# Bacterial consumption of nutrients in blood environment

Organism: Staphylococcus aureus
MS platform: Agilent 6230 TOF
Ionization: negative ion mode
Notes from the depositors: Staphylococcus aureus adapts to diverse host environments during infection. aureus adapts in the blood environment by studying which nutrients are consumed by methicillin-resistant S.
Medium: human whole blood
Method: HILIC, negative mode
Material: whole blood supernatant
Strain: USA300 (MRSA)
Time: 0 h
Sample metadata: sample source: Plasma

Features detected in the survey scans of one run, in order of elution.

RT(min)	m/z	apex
15.27	296.933	6.2e3
15.29	388.880	6.8e3
15.30	446.893	7.4e3
15.30	171.064	7.0e3
15.30	550.852	6.3e3
15.32	211.968	7.9e3
15.34	362.908	7.6e3
15.35	1035.795	9.5e3
15.35	162.838	6.6e3
15.37	436.875	6.8e3
15.39	544.831	6.2e3
15.40	269.130	6.8e3
15.40	262.922	6.6e3
15.42	192.938	2.6e4
15.42	368.898	9.7e3
15.42	116.927	6.2e3
15.44	192.970	1.6e4
15.45	400.902	7.3e3
15.47	90.134	1.8e4
15.47	186.970	7.3e3
15.49	111.865	1.3e4
15.49	508.865	8.1e3
15.49	398.897	7.1e3
15.50	392.889	6.4e3
15.52	194.958	1.6e4
15.54	1038.007	9.7e3
15.54	248.039	6.6e3
15.54	296.933	6.2e3
15.55	220.958	1.1e4
15.55	326.908	7.3e3
15.57	316.939	1.1e4
15.57	235.033	6.4e3
15.60	196.952	1.0e4
15.62	340.922	7.6e3
15.64	216.936	1.3e4
15.64	498.845	6.8e3
15.64	398.893	6.5e3
15.65	300.906	1.3e4
15.65	374.906	7.0e3
15.67	424.893	6.4e3
15.69	430.868	7.3e3
15.69	434.870	7.1e3
15.69	416.898	7.0e3
15.69	466.877	6.9e3
15.69	460.868	6.9e3
15.69	150.946	6.5e3
15.69	462.867	6.5e3
15.70	194.952	1.6e4
15.70	1021.637	1.2e4
15.70	294.888	8.9e3
15.70	502.852	7.3e3
15.70	466.870	7.2e3
15.70	274.944	7.2e3
15.70	500.850	6.9e3
15.72	414.884	1.2e4
15.72	544.837	7.9e3
15.72	186.970	7.1e3
15.72	474.864	6.9e3
15.72	376.901	6.2e3
15.74	175.964	1.0e4
15.74	136.863	9.2e3
15.74	482.867	9.1e3
15.74	346.903	7.3e3
15.74	508.858	7.1e3
15.74	181.976	6.9e3
15.74	168.978	6.5e3
15.74	456.859	6.4e3
15.75	232.921	2.3e4
15.75	1035.794	9.2e3
15.75	398.900	7.1e3
15.75	278.918	6.5e3
15.77	476.854	7.7e3
15.77	484.871	6.6e3
15.77	474.856	6.3e3
15.79	400.895	6.5e3
15.80	322.919	7.6e3
15.80	1038.004	7.2e3
15.80	532.830	6.6e3
15.84	306.927	1.1e4
15.84	388.884	1.0e4
15.84	231.955	8.5e3
15.84	312.911	7.5e3
15.85	362.930	8.7e3
15.87	234.914	8.2e3
15.89	294.948	7.8e3
15.89	407.899	6.8e3
15.89	206.961	6.2e3
15.90	308.921	7.8e3
15.92	128.966	2.0e4
15.92	1038.006	7.8e3
15.92	206.959	6.8e3
15.92	522.831	6.5e3
15.94	98.965	9.1e3
15.94	432.867	7.4e3
15.94	460.868	7.3e3
15.94	524.839	7.1e3
15.94	466.870	6.6e3
15.94	252.938	6.5e3
15.95	160.974	1.1e4
16.00	90.128	1.7e4
16.00	234.916	8.7e3
16.00	486.867	6.6e3
16.04	240.934	8.3e3
16.04	326.906	8.0e3
16.04	338.903	7.5e3
16.05	209.964	1.8e4
16.05	289.941	7.7e3
16.07	524.831	6.4e3
16.09	236.945	7.6e3
16.10	300.909	1.4e4
16.10	274.945	8.9e3
16.10	444.885	6.2e3
16.12	137.006	8.5e3
16.12	289.943	8.5e3
16.14	498.839	6.7e3
16.15	446.882	6.9e3
16.15	354.916	6.6e3
16.17	428.898	1.0e4
16.17	394.904	1.0e4
16.20	211.958	8.6e3
16.20	462.859	7.2e3
16.20	312.907	7.2e3
16.20	203.965	6.4e3
16.25	376.905	7.7e3
16.25	190.931	7.7e3
16.25	236.944	7.5e3
16.25	400.900	6.4e3
16.27	362.935	7.2e3
16.29	290.933	9.8e3
16.29	436.875	6.8e3
16.30	98.965	1.1e4
16.30	258.921	9.8e3
16.34	1037.994	8.8e3
16.35	155.007	3.7e4
16.35	128.967	1.8e4
16.35	454.852	6.5e3
16.39	398.901	7.8e3
16.39	374.905	7.1e3
16.40	466.874	7.0e3
16.42	290.938	1.1e4
16.42	186.971	8.6e3
16.42	252.941	6.4e3
16.45	1038.011	6.7e3
16.45	482.862	6.6e3
16.52	212.957	1.2e4
16.54	196.954	1.2e4
16.54	258.923	8.3e3
16.54	466.869	7.6e3
16.55	211.962	8.2e3
16.55	284.942	6.2e3
16.57	432.871	6.7e3
16.57	498.842	6.2e3
16.59	484.867	6.7e3
16.59	252.940	6.2e3
16.60	366.921	1.6e4
16.60	290.938	9.5e3
16.60	506.860	6.2e3
16.62	392.896	1.0e4
16.62	235.032	7.0e3
16.62	524.833	6.5e3
16.62	452.865	6.2e3
16.63	528.839	6.7e3
16.65	205.960	7.8e3
16.67	289.943	8.5e3
16.68	472.885	7.4e3
16.68	231.955	6.7e3
16.70	155.004	3.6e4
16.70	360.887	6.4e3
16.72	290.935	8.9e3
16.75	211.957	8.2e3
16.75	206.957	7.1e3
16.78	440.880	9.0e3
16.80	1021.598	1.3e4
16.80	346.907	9.6e3
16.80	294.947	8.3e3
16.80	466.875	6.6e3
16.82	446.878	6.6e3
16.83	209.958	1.6e4
16.85	128.968	1.6e4
16.85	528.846	6.3e3
16.87	352.914	6.8e3
16.88	290.939	8.7e3
16.88	550.849	8.3e3
16.90	308.922	8.8e3
16.90	281.939	7.7e3
16.92	362.932	8.8e3
16.93	306.925	1.1e4
16.93	212.957	1.1e4
16.95	482.862	7.9e3
16.95	508.853	6.2e3
16.97	438.879	8.7e3
16.97	211.960	7.8e3
16.97	322.919	7.4e3
17.00	234.918	7.9e3
17.00	446.878	7.0e3
17.00	522.836	6.8e3
17.02	262.927	9.5e3
17.02	236.950	7.1e3
17.05	428.899	1.1e4
17.05	352.912	6.5e3
17.05	466.869	6.4e3
17.05	528.838	6.2e3
17.07	374.902	6.5e3
17.08	128.967	1.6e4
17.08	294.892	7.8e3
17.08	236.947	6.2e3
17.10	290.935	9.3e3
17.10	190.930	7.9e3
17.10	446.885	6.5e3
17.10	462.854	6.5e3
17.12	338.900	6.6e3
17.13	211.956	8.4e3
17.15	354.924	7.5e3
17.15	436.871	6.7e3
17.15	340.915	6.2e3
17.17	155.005	3.7e4
17.18	137.005	6.8e3
17.20	430.867	9.7e3
17.20	566.853	6.5e3
17.20	524.830	6.3e3
17.23	240.931	1.1e4
17.23	262.930	8.7e3
17.27	111.867	1.3e4
17.27	440.884	8.9e3
17.27	186.972	7.5e3
17.28	362.887	1.3e4
17.28	282.941	9.0e3
17.30	522.831	8.0e3
17.30	452.855	6.2e3
17.30	550.857	6.2e3
17.32	175.965	9.0e3
17.32	506.857	6.2e3
17.35	258.920	9.1e3
17.35	1037.991	8.3e3
17.35	236.947	7.0e3
17.37	432.869	7.2e3
17.37	284.943	6.6e3
17.38	436.878	6.9e3
17.40	434.873	6.2e3
17.42	190.932	7.6e3
17.42	444.877	6.5e3
17.43	1038.011	7.5e3
17.43	544.831	6.8e3
17.45	498.843	7.0e3
17.45	484.872	6.7e3
17.47	234.915	9.2e3
17.47	452.859	6.9e3
17.47	358.987	6.6e3
17.48	346.905	9.1e3
17.48	550.856	7.2e3
17.48	436.871	6.7e3
17.50	362.931	8.7e3
17.50	490.867	6.2e3
17.52	428.899	1.1e4
17.52	160.974	1.0e4
17.52	322.920	8.2e3
17.52	484.868	6.5e3
17.52	462.858	6.1e3
17.53	281.937	8.0e3
17.53	506.859	6.9e3
17.55	128.969	1.7e4
17.55	290.939	8.7e3
17.57	281.939	8.1e3
17.57	438.882	8.0e3
17.58	250.963	1.3e4
17.62	196.955	1.1e4
17.62	205.960	8.0e3
17.62	482.856	7.1e3
17.62	326.906	6.4e3
17.63	472.881	7.8e3
17.63	454.851	6.8e3
17.65	175.964	8.1e3
17.67	460.868	8.2e3
17.67	312.907	7.4e3
17.67	486.870	6.6e3
17.68	294.892	7.6e3
17.68	276.923	6.2e3
17.70	211.958	8.1e3
17.70	524.832	7.0e3
17.72	231.954	7.2e3
17.72	544.837	6.3e3
17.73	440.880	9.7e3
17.73	446.871	6.4e3
17.78	308.922	8.2e3
17.78	506.866	6.7e3
17.80	212.957	1.1e4
17.82	424.895	6.4e3
17.85	190.931	7.0e3
17.87	388.886	9.1e3
17.87	262.928	8.9e3
17.88	472.884	8.6e3
17.90	196.953	1.1e4
17.90	354.920	7.5e3
17.92	1038.011	9.9e3
17.92	236.950	6.5e3
17.93	424.887	6.3e3
17.98	360.881	7.0e3
18.02	446.878	6.5e3
18.03	211.955	7.4e3
18.05	274.947	1.3e4
18.05	338.900	7.0e3
18.07	155.008	3.6e4
18.07	186.969	7.7e3
18.07	175.967	7.6e3
18.07	550.854	7.4e3
18.08	209.958	1.7e4
18.08	362.888	1.3e4
18.08	388.887	9.8e3
18.10	90.133	1.6e4
18.10	175.964	8.4e3
18.12	444.889	6.6e3
18.13	290.934	9.3e3
18.15	212.957	1.1e4
18.15	472.887	8.2e3
18.15	436.875	7.3e3
18.15	235.032	7.3e3
18.17	290.937	8.8e3
18.17	294.947	8.3e3
18.17	374.905	7.2e3
18.17	566.851	7.1e3
18.17	1035.761	6.8e3
18.17	486.869	6.7e3
18.18	234.916	9.2e3
18.20	289.943	9.8e3
18.20	466.874	7.4e3
18.20	498.840	6.7e3
18.20	524.833	6.2e3
18.22	362.880	1.4e4
18.22	362.932	8.7e3
18.22	456.867	6.9e3
18.23	544.833	6.6e3
18.25	155.007	3.3e4
18.25	472.880	8.7e3
18.25	206.958	8.0e3
18.25	190.932	6.9e3
18.25	522.837	6.9e3
18.28	236.947	6.5e3
18.30	252.937	7.7e3
18.32	398.903	7.7e3
18.33	294.892	7.7e3
18.35	209.954	1.7e4
18.35	446.877	6.8e3
18.37	111.862	1.3e4
18.37	289.940	8.4e3
18.37	514.844	6.2e3
18.38	354.921	7.8e3
18.38	444.890	7.8e3
18.38	276.927	6.7e3
18.40	155.004	3.5e4
18.40	438.879	9.3e3
18.42	544.836	6.5e3
18.43	206.957	6.6e3
18.45	190.931	8.2e3
18.45	338.900	7.0e3
18.45	482.861	6.4e3
18.47	282.938	9.9e3
18.47	454.863	6.3e3
18.48	209.957	1.6e4
18.48	1037.981	8.4e3
18.48	486.863	6.8e3
18.50	466.868	7.3e3
18.50	400.900	6.6e3
18.50	550.854	6.6e3
18.53	155.007	3.3e4
18.53	322.921	7.7e3
18.55	454.855	6.4e3
18.58	352.913	6.9e3
18.60	506.860	6.6e3
18.62	90.130	1.7e4
18.62	212.956	1.1e4
18.62	137.006	8.3e3
18.63	155.004	3.5e4
18.63	462.853	6.6e3
18.65	446.878	6.4e3
18.67	276.924	7.3e3
18.67	444.883	6.6e3
18.68	258.920	8.2e3
18.68	351.928	6.5e3
18.70	354.920	7.7e3
18.72	362.887	1.5e4
18.73	160.975	9.8e3
18.75	160.972	9.2e3
18.77	452.860	7.0e3
18.77	236.948	6.2e3
18.78	155.006	3.5e4
18.78	294.947	7.3e3
18.80	290.936	9.6e3
18.82	209.954	1.7e4
18.82	294.892	7.0e3
18.83	262.929	9.7e3
18.83	482.865	7.7e3
18.83	205.959	7.1e3
18.83	566.852	7.1e3
18.83	338.903	6.7e3
18.87	444.889	8.0e3
18.87	432.868	7.4e3
18.87	464.847	6.5e3
18.88	484.871	6.9e3
18.90	306.924	1.0e4
18.90	290.933	9.7e3
